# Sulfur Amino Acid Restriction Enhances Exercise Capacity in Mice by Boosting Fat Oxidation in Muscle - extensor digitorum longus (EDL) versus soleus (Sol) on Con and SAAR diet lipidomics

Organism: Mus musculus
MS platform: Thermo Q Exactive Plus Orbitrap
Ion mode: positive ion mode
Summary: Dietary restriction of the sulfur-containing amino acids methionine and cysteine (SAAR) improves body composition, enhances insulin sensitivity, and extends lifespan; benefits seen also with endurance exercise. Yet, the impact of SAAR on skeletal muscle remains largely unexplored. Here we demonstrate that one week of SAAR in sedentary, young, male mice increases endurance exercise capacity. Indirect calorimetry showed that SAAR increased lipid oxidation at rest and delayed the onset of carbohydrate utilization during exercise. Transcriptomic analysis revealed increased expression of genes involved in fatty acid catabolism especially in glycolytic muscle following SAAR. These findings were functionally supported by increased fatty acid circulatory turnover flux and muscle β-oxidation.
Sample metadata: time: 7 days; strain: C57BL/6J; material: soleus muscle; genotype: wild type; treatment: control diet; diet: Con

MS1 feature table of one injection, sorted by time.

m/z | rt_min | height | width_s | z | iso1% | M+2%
944.790 | 18.91 | 4.5e5 | 10 | - | - | -
874.930 | 18.91 | 3.9e5 | 14 | - | - | -
914.722 | 18.91 | 3.9e5 | 11 | - | - | -
875.932 | 18.91 | 3.6e5 | 7 | - | - | -
517.425 | 18.91 | 3.4e5 | 13 | - | - | -
920.753 | 18.93 | 2.5e6 | 13 | 1 | 74 | -
858.753 | 18.93 | 1.3e6 | 14 | - | - | -
796.738 | 18.93 | 1.0e6 | 8 | 1 | 56 | -
599.503 | 18.93 | 9.6e5 | 13 | 1 | 46 | -
815.965 | 18.93 | 7.9e5 | 7 | - | - | -
734.774 | 18.93 | 6.8e5 | 39 | 1 | 55 | -
926.780 | 18.93 | 4.3e5 | 7 | - | - | -
824.768 | 18.95 | 1.9e6 | 10 | 1 | 52 | -
837.636 | 18.95 | 4.5e5 | 6 | - | - | -
856.700 | 18.95 | 3.7e5 | 13 | - | - | -
761.695 | 18.95 | 3.5e5 | 70 | - | - | -
878.722 | 18.98 | 2.0e6 | 10 | 1 | 54 | -
752.760 | 18.98 | 9.2e5 | 100 | - | - | -
619.515 | 18.98 | 5.4e5 | 103 | - | - | -
940.737 | 18.98 | 5.2e5 | 18 | 1 | 84 | -
907.814 | 18.98 | 5.0e5 | 8 | - | - | -
429.372 | 19.00 | 1.9e6 | 46 | 1 | 32 | -
787.747 | 19.00 | 1.9e6 | 173 | - | - | -
467.409 | 19.00 | 1.0e6 | 8 | - | - | -
771.646 | 19.00 | 8.0e5 | 8 | 1 | 57 | -
948.800 | 19.00 | 6.7e5 | 15 | 1 | 69 | -
640.623 | 19.00 | 4.2e5 | 18 | - | - | -
847.676 | 19.02 | 2.4e6 | 10 | 1 | 56 | 13
946.769 | 19.02 | 2.3e6 | 13 | 1 | 68 | -
871.757 | 19.02 | 2.0e6 | 6 | - | - | -
758.712 | 19.02 | 1.9e6 | 171 | - | - | -
549.487 | 19.02 | 1.2e6 | 10 | 1 | 36 | -
571.471 | 19.02 | 8.3e5 | 15 | - | - | -
907.748 | 19.02 | 8.2e5 | 10 | - | - | -
882.716 | 19.02 | 7.3e5 | 13 | - | - | -
897.693 | 19.02 | 6.0e5 | 13 | 1 | 63 | -
843.500 | 19.02 | 5.9e5 | 6 | 1 | 50 | -
745.700 | 19.02 | 5.7e5 | 180 | - | - | -
933.829 | 19.02 | 4.8e5 | 10 | - | - | -
974.816 | 19.02 | 4.4e5 | 10 | 1 | 61 | -
279.158 | 19.02 | 4.3e5 | 201 | - | - | -
493.424 | 19.05 | 1.4e6 | 11 | 1 | 46 | -
522.459 | 19.05 | 1.3e6 | 17 | - | - | -
799.679 | 19.05 | 1.2e6 | 8 | - | - | -
904.737 | 19.05 | 1.2e6 | 8 | 1 | 59 | -
962.815 | 19.05 | 1.2e6 | 13 | 1 | 57 | -
545.456 | 19.05 | 9.5e5 | 18 | - | - | -
910.748 | 19.05 | 6.7e5 | 13 | 1 | 71 | -
754.738 | 19.05 | 6.1e5 | 75 | - | - | -
841.938 | 19.05 | 4.9e5 | 8 | 1 | 65 | -
568.565 | 19.05 | 4.7e5 | 8 | - | - | -
479.518 | 19.05 | 4.6e5 | 24 | - | - | -
550.555 | 19.05 | 4.4e5 | 11 | - | - | -
839.752 | 19.05 | 3.9e5 | 7 | - | - | -
880.737 | 19.07 | 2.5e6 | 14 | - | - | -
782.771 | 19.07 | 1.4e6 | 78 | - | - | -
774.734 | 19.07 | 9.6e5 | 169 | - | - | -
908.732 | 19.07 | 8.6e5 | 13 | 1 | 83 | -
825.695 | 19.07 | 6.2e5 | 8 | - | - | -
930.753 | 19.07 | 4.0e5 | 6 | 1 | 66 | -
966.810 | 19.07 | 3.6e5 | 32 | - | - | -
835.677 | 19.07 | 3.4e5 | 6 | - | - | -
797.661 | 19.09 | 1.3e6 | 10 | - | - | -
791.996 | 19.09 | 8.5e5 | 10 | 1 | 53 | -
906.774 | 19.09 | 6.7e5 | 13 | 1 | 47 | -
493.533 | 19.09 | 5.6e5 | 14 | - | - | -
793.410 | 19.09 | 4.0e5 | 10 | - | - | -
873.691 | 19.12 | 1.4e6 | 8 | 1 | 73 | -
748.790 | 19.12 | 6.7e5 | 28 | - | - | -
510.560 | 19.12 | 6.4e5 | 8 | - | - | -
702.649 | 19.12 | 5.2e5 | 27 | - | - | -
775.680 | 19.12 | 3.6e5 | 8 | - | - | -
754.690 | 19.14 | 2.0e6 | 11 | 1 | 46 | 27
575.503 | 19.14 | 1.6e6 | 13 | 1 | 41 | -
881.738 | 19.14 | 1.5e6 | 24 | - | - | -
495.440 | 19.14 | 1.3e6 | 15 | 1 | 37 | -
793.428 | 19.14 | 7.2e5 | 7 | 1 | 43 | -
955.839 | 19.14 | 3.8e5 | 8 | - | - | -
942.753 | 19.16 | 3.4e6 | 11 | 1 | 75 | -
669.509 | 19.16 | 2.8e6 | 17 | 1 | 49 | 13
950.815 | 19.16 | 2.7e6 | 17 | - | - | -
519.440 | 19.16 | 2.0e6 | 11 | 1 | 38 | -
783.773 | 19.16 | 9.0e5 | 78 | - | - | -
966.752 | 19.16 | 8.3e5 | 10 | 1 | 61 | -
933.761 | 19.16 | 6.1e5 | 8 | - | - | -
647.669 | 19.16 | 4.8e5 | 25 | - | - | -
867.923 | 19.16 | 4.8e5 | 8 | 1 | 77 | -
788.751 | 19.16 | 4.8e5 | 32 | - | - | -
898.749 | 19.16 | 4.0e5 | 18 | - | - | -
899.748 | 19.16 | 4.0e5 | 7 | - | - | -
521.456 | 19.18 | 3.3e6 | 15 | - | - | -
823.677 | 19.18 | 1.9e6 | 10 | 1 | 63 | -
922.768 | 19.18 | 1.6e6 | 13 | 1 | 50 | -
817.976 | 19.18 | 1.5e6 | 8 | 1 | 60 | -
861.772 | 19.18 | 1.5e6 | 8 | - | - | -
884.754 | 19.18 | 1.4e6 | 14 | - | - | -
819.480 | 19.18 | 1.0e6 | 6 | - | - | -
801.694 | 19.18 | 9.9e5 | 11 | - | - | -
851.709 | 19.18 | 7.7e5 | 10 | 1 | 62 | -
946.805 | 19.18 | 6.2e5 | 11 | - | - | -
762.805 | 19.18 | 5.3e5 | 26 | - | - | -
624.639 | 19.18 | 4.1e5 | 33 | - | - | -
749.793 | 19.18 | 3.9e5 | 26 | - | - | -
865.552 | 19.21 | 1.7e6 | 10 | 1 | 44 | -
601.518 | 19.21 | 1.1e6 | 10 | 1 | 54 | -
932.787 | 19.21 | 9.9e5 | 10 | 1 | 47 | -
978.847 | 19.23 | 3.1e6 | 10 | 1 | 70 | -
951.818 | 19.23 | 2.0e6 | 15 | - | - | -
899.709 | 19.23 | 7.0e5 | 10 | 1 | 66 | -
908.762 | 19.23 | 5.1e5 | 15 | - | - | -
638.655 | 19.23 | 3.9e5 | 10 | - | - | -
959.777 | 19.23 | 3.8e5 | 7 | - | - | -
893.899 | 19.23 | 3.8e5 | 7 | - | - | -
767.777 | 19.23 | 3.5e5 | 21 | - | - | -
546.459 | 19.23 | 3.4e5 | 7 | - | - | -
976.832 | 19.25 | 1.6e6 | 10 | 1 | 74 | -
906.751 | 19.25 | 1.5e6 | 17 | - | - | -
597.487 | 19.25 | 9.9e5 | 18 | 1 | 41 | -
819.462 | 19.25 | 7.1e5 | 11 | 1 | 50 | -
644.560 | 19.25 | 6.7e5 | 8 | 1 | 40 | -
713.655 | 19.25 | 5.9e5 | 42 | - | - | -
688.633 | 19.25 | 5.1e5 | 10 | - | - | -
792.555 | 19.25 | 4.3e5 | 20 | - | - | -
877.722 | 19.25 | 4.1e5 | 11 | - | - | -
679.714 | 19.25 | 3.6e5 | 14 | - | - | -
827.709 | 19.28 | 1.3e6 | 10 | 1 | 67 | -
922.785 | 19.28 | 1.2e6 | 7 | - | - | -
948.784 | 19.28 | 9.9e5 | 14 | - | - | -
972.822 | 19.28 | 5.2e5 | 13 | - | - | -
668.615 | 19.28 | 3.7e5 | 25 | - | - | -
909.763 | 19.30 | 2.7e6 | 10 | 1 | 56 | 14
950.794 | 19.30 | 2.4e6 | 10 | 1 | 78 | -
849.691 | 19.30 | 1.7e6 | 10 | 1 | 75 | -
863.690 | 19.30 | 1.6e6 | 8 | 1 | 75 | 25
845.518 | 19.30 | 1.5e6 | 10 | 1 | 59 | -
843.951 | 19.30 | 1.4e6 | 11 | 1 | 71 | -
992.769 | 19.30 | 8.3e5 | 7 | - | - | -
924.761 | 19.30 | 7.0e5 | 6 | - | - | -
763.807 | 19.30 | 3.4e5 | 21 | - | - | -
958.802 | 19.32 | 7.6e5 | 10 | 1 | 92 | -
886.766 | 19.32 | 6.9e5 | 17 | - | - | -
838.785 | 19.35 | 3.4e6 | 10 | 1 | 58 | 18
932.770 | 19.35 | 1.8e6 | 8 | 1 | 44 | -
824.768 | 19.35 | 9.4e5 | 6 | 1 | 44 | -
632.527 | 19.35 | 8.4e5 | 88 | - | - | -
968.767 | 19.35 | 8.2e5 | 18 | 1 | 72 | -
910.748 | 19.35 | 5.9e5 | 6 | - | - | -
666.598 | 19.35 | 5.9e5 | 17 | - | - | -
753.763 | 19.35 | 5.6e5 | 45 | - | - | -
776.822 | 19.35 | 3.5e5 | 22 | - | - | -
875.708 | 19.37 | 1.5e6 | 10 | 1 | 75 | -
971.844 | 19.37 | 5.0e5 | 10 | - | - | -
524.474 | 19.37 | 4.6e5 | 6 | - | - | -
969.829 | 19.37 | 4.2e5 | 20 | - | - | -
337.273 | 19.37 | 4.1e5 | 8 | - | - | -
935.778 | 19.39 | 2.1e6 | 8 | 1 | 73 | -
869.931 | 19.39 | 1.7e6 | 10 | - | - | -
683.525 | 19.39 | 7.9e5 | 15 | 1 | 42 | -
571.471 | 19.39 | 7.8e5 | 14 | - | - | -
495.440 | 19.39 | 7.5e5 | 11 | - | - | -
984.819 | 19.39 | 5.7e5 | 8 | - | - | -
871.564 | 19.39 | 5.2e5 | 13 | - | - | -
980.827 | 19.39 | 5.0e5 | 6 | - | - | -
752.633 | 19.39 | 4.2e5 | 7 | - | - | -
625.586 | 19.39 | 4.0e5 | 17 | - | - | -
994.844 | 19.39 | 3.6e5 | 7 | - | - | -
853.727 | 19.42 | 1.7e6 | 10 | 1 | 72 | -
871.578 | 19.42 | 1.3e6 | 7 | 1 | 62 | -
866.782 | 19.42 | 6.4e5 | 6 | 1 | 35 | -
577.518 | 19.42 | 4.6e5 | 13 | - | - | -
837.770 | 19.42 | 4.5e5 | 8 | - | - | -
686.607 | 19.44 | 3.4e6 | 8 | 1 | 56 | 14
521.455 | 19.44 | 2.2e6 | 11 | 1 | 33 | -
990.845 | 19.44 | 5.8e5 | 6 | - | - | -
549.487 | 19.46 | 3.5e6 | 17 | - | - | -
895.919 | 19.46 | 7.5e5 | 10 | - | - | -
819.994 | 19.46 | 6.5e5 | 10 | 1 | 57 | -
597.487 | 19.46 | 6.2e5 | 13 | - | - | -
804.716 | 19.46 | 3.5e5 | 13 | - | - | -
862.787 | 19.49 | 8.7e5 | 10 | - | - | -
821.485 | 19.49 | 7.2e5 | 10 | - | - | -
910.780 | 19.49 | 6.7e5 | 11 | - | - | -
848.665 | 19.49 | 4.7e5 | 22 | - | - | -
978.847 | 19.51 | 3.2e6 | 8 | 1 | 76 | -
879.742 | 19.51 | 1.3e6 | 10 | 1 | 63 | 26
901.721 | 19.51 | 1.1e6 | 10 | 1 | 88 | -
961.793 | 19.51 | 9.8e5 | 8 | 1 | 66 | -
782.721 | 19.51 | 8.4e5 | 13 | 1 | 54 | -
821.494 | 19.51 | 7.2e5 | 10 | - | - | -
893.798 | 19.51 | 6.4e5 | 14 | - | - | -
825.692 | 19.51 | 5.7e5 | 10 | 1 | 63 | -
934.803 | 19.51 | 4.6e5 | 7 | - | - | -
523.471 | 19.53 | 1.0e6 | 17 | - | - | -
898.634 | 19.53 | 6.1e5 | 10 | - | - | -
994.785 | 19.53 | 5.1e5 | 14 | - | - | -
501.407 | 19.53 | 3.5e5 | 14 | - | - | -
908.769 | 19.56 | 1.4e6 | 11 | - | - | -
911.780 | 19.58 | 1.9e6 | 11 | 1 | 60 | -
845.963 | 19.58 | 1.4e6 | 8 | 1 | 57 | -
829.729 | 19.58 | 1.0e6 | 10 | - | - | -
960.819 | 19.58 | 7.1e5 | 10 | 1 | 78 | -
577.509 | 19.58 | 4.6e5 | 14 | - | - | -
957.828 | 19.58 | 4.4e5 | 7 | - | - | -
851.707 | 19.60 | 1.6e6 | 8 | 1 | 54 | 18
845.973 | 19.60 | 1.5e6 | 10 | 1 | 51 | -
550.490 | 19.60 | 1.4e6 | 15 | 1 | 30 | -
888.800 | 19.60 | 1.3e6 | 10 | - | - | -
918.810 | 19.60 | 1.1e6 | 11 | 1 | 90 | -
970.782 | 19.60 | 8.5e5 | 13 | 1 | 78 | -
667.612 | 19.60 | 4.9e5 | 18 | - | - | -
974.837 | 19.60 | 4.4e5 | 15 | - | - | -
847.540 | 19.63 | 1.3e6 | 11 | 1 | 57 | 19
934.785 | 19.63 | 9.5e5 | 11 | - | - | -
702.649 | 19.65 | 4.3e5 | 17 | - | - | -
937.795 | 19.67 | 2.0e6 | 10 | 1 | 74 | -
873.589 | 19.67 | 1.6e6 | 10 | 1 | 63 | 20
871.957 | 19.67 | 1.1e6 | 14 | - | - | -
515.423 | 19.67 | 3.5e5 | 22 | - | - | -
576.506 | 19.70 | 2.0e6 | 18 | - | - | -
877.721 | 19.70 | 1.8e6 | 11 | 1 | 64 | -
873.597 | 19.70 | 1.7e6 | 13 | 1 | 59 | 18
944.826 | 19.70 | 1.5e6 | 10 | 1 | 79 | 32
914.818 | 19.70 | 1.5e6 | 11 | 1 | 73 | -
910.783 | 19.70 | 1.1e6 | 20 | - | - | -
855.742 | 19.72 | 1.7e6 | 11 | 1 | 68 | 24
871.942 | 19.72 | 1.1e6 | 14 | - | - | -
263.236 | 19.72 | 4.7e5 | 20 | - | - | -
928.794 | 19.72 | 4.2e5 | 14 | - | - | -
986.838 | 19.72 | 3.9e5 | 7 | 1 | 78 | -
952.813 | 19.74 | 4.0e5 | 8 | - | - | -
807.570 | 19.74 | 3.9e5 | 11 | - | - | -
866.818 | 19.77 | 3.2e6 | 10 | 1 | 57 | 17
880.831 | 19.77 | 2.0e6 | 10 | 1 | 54 | 20
852.802 | 19.77 | 6.8e5 | 8 | - | - | -
603.524 | 19.77 | 4.1e5 | 18 | - | - | -
993.865 | 19.77 | 3.8e5 | 11 | - | - | -
992.860 | 19.77 | 3.7e5 | 21 | - | - | -
792.606 | 19.77 | 3.5e5 | 35 | - | - | -
599.502 | 19.79 | 3.4e6 | 13 | 1 | 44 | -
903.739 | 19.79 | 1.5e6 | 11 | 1 | 60 | 21
881.757 | 19.79 | 1.4e6 | 11 | 1 | 81 | -
963.811 | 19.79 | 1.3e6 | 10 | 1 | 71 | 27
900.647 | 19.79 | 7.7e5 | 11 | - | - | -
927.816 | 19.81 | 2.9e6 | 14 | - | - | -
523.471 | 19.81 | 9.0e5 | 11 | 1 | 39 | -
970.840 | 19.81 | 8.0e5 | 22 | 1 | 86 | -
828.712 | 19.81 | 4.1e5 | 4 | - | - | -
864.781 | 19.81 | 3.7e5 | 10 | - | - | -
897.920 | 19.84 | 1.1e6 | 11 | - | - | -
827.707 | 19.84 | 4.8e5 | 8 | - | - | -
823.507 | 19.84 | 4.3e5 | 7 | - | - | -
936.821 | 19.86 | 4.6e5 | 6 | - | - | -
894.812 | 19.86 | 3.6e5 | 8 | - | - | -
955.811 | 19.86 | 3.5e5 | 7 | - | - | -
714.638 | 19.88 | 3.6e6 | 8 | 1 | 48 | 12
831.743 | 19.88 | 4.6e5 | 13 | 1 | 81 | 56
994.878 | 19.88 | 4.3e5 | 8 | - | - | -
853.723 | 19.91 | 1.1e6 | 11 | 1 | 61 | -
847.976 | 19.91 | 1.1e6 | 10 | 1 | 63 | -
849.553 | 19.91 | 1.1e6 | 11 | 1 | 62 | 21
891.820 | 19.91 | 9.5e5 | 10 | - | - | -
936.800 | 19.91 | 6.6e5 | 10 | - | - | -
962.836 | 19.91 | 5.8e5 | 8 | 1 | 78 | -
551.503 | 19.93 | 2.1e6 | 13 | 1 | 35 | 14
849.562 | 19.93 | 1.4e6 | 10 | 1 | 49 | 17
974.815 | 19.93 | 1.2e6 | 13 | 1 | 58 | 24
920.827 | 19.93 | 1.1e6 | 11 | 1 | 72 | -
847.989 | 19.93 | 8.9e5 | 8 | - | - | -
810.753 | 19.95 | 1.2e6 | 11 | 1 | 57 | -
876.620 | 19.98 | 8.4e5 | 11 | 1 | 38 | -
916.811 | 19.98 | 6.3e5 | 10 | - | - | -
313.273 | 19.98 | 4.0e5 | 11 | - | - | -
939.811 | 20.00 | 1.7e6 | 11 | 1 | 82 | -
879.738 | 20.00 | 1.6e6 | 11 | 1 | 64 | -
857.758 | 20.00 | 1.2e6 | 14 | 1 | 59 | -
988.853 | 20.00 | 5.2e5 | 10 | - | - | -
778.589 | 20.02 | 1.9e6 | 48 | 1 | 68 | -
806.567 | 20.02 | 1.3e6 | 13 | - | - | -
875.606 | 20.02 | 1.3e6 | 14 | 1 | 77 | 25
873.952 | 20.02 | 1.2e6 | 10 | - | - | -
946.841 | 20.02 | 9.2e5 | 14 | 1 | 70 | -
766.579 | 20.02 | 8.5e5 | 13 | - | - | -
835.604 | 20.02 | 6.2e5 | 13 | - | - | -
792.552 | 20.02 | 5.2e5 | 4 | - | - | -
786.600 | 20.02 | 3.8e5 | 6 | - | - | -
760.585 | 20.02 | 3.6e5 | 7 | - | - | -
873.964 | 20.05 | 1.4e6 | 14 | - | - | -
972.857 | 20.07 | 9.4e5 | 20 | 1 | 62 | -
899.932 | 20.09 | 8.9e5 | 10 | - | - | -
883.774 | 20.12 | 1.9e6 | 8 | 1 | 41 | -
905.755 | 20.12 | 1.6e6 | 14 | 1 | 59 | -
965.827 | 20.14 | 1.6e6 | 10 | 1 | 64 | 19
899.943 | 20.14 | 1.4e6 | 10 | - | - | -
979.845 | 20.14 | 6.4e5 | 8 | - | - | -
956.824 | 20.14 | 3.6e5 | 13 | - | - | -
599.503 | 20.14 | 3.5e5 | 13 | - | - | -
996.895 | 20.21 | 1.1e6 | 8 | 1 | 85 | -
880.832 | 20.23 | 3.3e6 | 7 | 1 | 73 | 19
976.830 | 20.23 | 2.1e6 | 8 | 1 | 54 | 25
849.995 | 20.23 | 1.3e6 | 8 | - | - | -
780.569 | 20.23 | 9.2e5 | 10 | - | - | -
851.585 | 20.23 | 6.7e5 | 13 | 1 | 59 | -
938.816 | 20.23 | 5.8e5 | 10 | - | - | -
807.573 | 20.23 | 5.6e5 | 8 | - | - | -
866.815 | 20.23 | 4.8e5 | 6 | - | - | -
589.518 | 20.23 | 4.7e5 | 8 | - | - | -
867.819 | 20.23 | 4.6e5 | 6 | - | - | -
832.774 | 20.23 | 4.2e5 | 10 | - | - | -
537.878 | 20.23 | 3.7e5 | 18 | - | - | -
855.738 | 20.26 | 1.4e6 | 8 | 1 | 48 | 22
893.834 | 20.26 | 1.1e6 | 6 | - | - | -
851.570 | 20.26 | 1.1e6 | 6 | 1 | 54 | -
833.757 | 20.26 | 8.0e5 | 8 | 1 | 58 | -
923.845 | 20.26 | 7.2e5 | 7 | - | - | -
964.850 | 20.26 | 6.0e5 | 7 | - | - | -
313.273 | 20.26 | 4.0e5 | 14 | - | - | -
392.286 | 20.26 | 3.8e5 | 7 | - | - | -
492.404 | 20.26 | 3.6e5 | 7 | - | - | -
875.965 | 20.28 | 8.9e5 | 14 | - | - | -
667.612 | 20.28 | 4.9e5 | 11 | - | - | -
878.629 | 20.30 | 7.8e5 | 14 | - | - | -
918.828 | 20.30 | 6.6e5 | 11 | - | - | -
792.551 | 20.30 | 3.8e5 | 10 | - | - | -
941.827 | 20.33 | 2.0e6 | 14 | 1 | 63 | -
875.979 | 20.33 | 1.3e6 | 4 | - | - | -
948.858 | 20.33 | 1.1e6 | 17 | 1 | 65 | -
986.872 | 20.33 | 4.1e5 | 6 | - | - | -
881.754 | 20.35 | 1.4e6 | 13 | 1 | 67 | -
878.640 | 20.35 | 8.0e5 | 8 | - | - | -
990.867 | 20.35 | 5.3e5 | 8 | - | - | -
742.669 | 20.37 | 1.4e6 | 8 | 1 | 58 | 14
859.774 | 20.40 | 8.8e5 | 15 | 1 | 45 | -
848.668 | 20.42 | 5.7e5 | 21 | 1 | 52 | -
376.211 | 20.42 | 3.5e5 | 6 | - | - | -
975.876 | 20.44 | 9.2e5 | 24 | - | - | -
807.572 | 20.44 | 7.3e5 | 24 | - | - | -
944.844 | 20.44 | 6.2e5 | 14 | - | - | -
339.288 | 20.44 | 5.5e5 | 40 | - | - | -
760.584 | 20.44 | 5.0e5 | 17 | - | - | -
780.595 | 20.44 | 3.5e5 | 10 | - | - | -
901.953 | 20.47 | 1.6e6 | 11 | - | - | -
907.769 | 20.47 | 1.5e6 | 17 | 1 | 70 | 21
885.790 | 20.47 | 9.4e5 | 14 | 1 | 80 | 44
967.842 | 20.49 | 1.7e6 | 14 | 1 | 65 | -
904.690 | 20.49 | 1.1e6 | 11 | 1 | 29 | -
958.840 | 20.49 | 4.9e5 | 7 | - | - | -
838.785 | 20.51 | 2.1e6 | 17 | 1 | 63 | 20
974.873 | 20.51 | 1.0e6 | 22 | - | - | -
959.845 | 20.54 | 5.2e5 | 13 | - | - | -
903.127 | 20.54 | 3.4e5 | 10 | - | - | -
998.910 | 20.56 | 3.4e6 | 11 | 1 | 22 | -
601.518 | 20.56 | 2.1e6 | 14 | 1 | 44 | -
629.549 | 20.56 | 1.1e6 | 14 | 1 | 46 | -
791.703 | 20.56 | 4.7e5 | 10 | 1 | 79 | -
964.830 | 20.56 | 3.7e5 | 8 | - | - | -
369.351 | 20.58 | 2.8e6 | 10 | 1 | 30 | -
882.790 | 20.58 | 2.4e6 | 11 | 1 | 56 | -
832.774 | 20.58 | 1.5e6 | 10 | 1 | 53 | -
808.773 | 20.58 | 1.3e6 | 10 | 1 | 53 | -
591.534 | 20.58 | 6.3e5 | 11 | 1 | 53 | -
580.638 | 20.58 | 5.3e5 | 8 | - | - | -
806.569 | 20.60 | 1.6e6 | 10 | - | - | -
835.603 | 20.60 | 7.1e5 | 7 | - | - | -
758.568 | 20.60 | 4.5e5 | 11 | - | - | -
817.760 | 20.60 | 4.2e5 | 10 | - | - | -
978.847 | 20.63 | 3.1e6 | 13 | 1 | 60 | -
940.830 | 20.63 | 1.5e6 | 18 | - | - | -
933.787 | 20.63 | 9.1e5 | 11 | 1 | 51 | -
578.631 | 20.63 | 4.2e5 | 11 | - | - | -
762.805 | 20.63 | 4.0e5 | 11 | - | - | -
487.392 | 20.63 | 3.4e5 | 20 | - | - | -
884.805 | 20.65 | 3.3e6 | 10 | 1 | 55 | -
934.820 | 20.65 | 1.8e6 | 11 | 1 | 72 | -
894.849 | 20.65 | 7.4e5 | 10 | - | - | -
617.549 | 20.65 | 7.1e5 | 11 | 1 | 54 | -
577.627 | 20.65 | 6.6e5 | 11 | - | - | -
563.539 | 20.65 | 4.9e5 | 13 | 1 | 40 | -
924.859 | 20.65 | 4.8e5 | 10 | 1 | 93 | -
863.790 | 20.65 | 4.8e5 | 20 | - | - | -
845.741 | 20.65 | 4.6e5 | 18 | - | - | -
770.712 | 20.65 | 4.0e5 | 7 | - | - | -
537.524 | 20.65 | 3.6e5 | 8 | - | - | -
551.503 | 20.67 | 2.4e6 | 10 | 1 | 41 | -
594.654 | 20.67 | 1.2e6 | 11 | 1 | 47 | -
966.846 | 20.67 | 5.5e5 | 13 | - | - | -
857.755 | 20.67 | 5.5e5 | 7 | 1 | 51 | -
464.373 | 20.67 | 5.2e5 | 14 | - | - | -
852.003 | 20.67 | 4.1e5 | 7 | 1 | 64 | -
561.523 | 20.67 | 4.0e5 | 8 | - | - | -
910.820 | 20.70 | 3.3e6 | 7 | 1 | 51 | 24
931.887 | 20.70 | 6.4e5 | 6 | - | - | -
702.649 | 20.70 | 5.2e5 | 11 | - | - | -
843.781 | 20.70 | 3.4e5 | 11 | - | - | -
950.874 | 20.72 | 1.5e6 | 8 | 1 | 58 | 35
877.984 | 20.72 | 1.2e6 | 10 | - | - | -
989.892 | 20.72 | 5.0e5 | 6 | - | - | -
883.770 | 20.74 | 1.5e6 | 11 | 1 | 60 | 17
879.642 | 20.74 | 1.1e6 | 14 | 1 | 62 | -
992.884 | 20.74 | 5.0e5 | 8 | - | - | -
776.821 | 20.74 | 3.6e5 | 17 | - | - | -
718.644 | 20.77 | 3.5e5 | 24 | - | - | -
909.786 | 20.79 | 1.8e6 | 15 | 1 | 53 | -
976.888 | 20.79 | 1.0e6 | 15 | 1 | 87 | 35
887.805 | 20.79 | 9.9e5 | 10 | - | - | -
906.704 | 20.84 | 8.4e5 | 14 | 1 | 38 | -
970.860 | 20.84 | 7.6e5 | 10 | - | - | -
770.761 | 20.84 | 3.6e5 | 20 | - | - | -
631.565 | 20.86 | 2.2e6 | 14 | 1 | 46 | -
960.855 | 20.86 | 4.7e5 | 10 | - | - | -
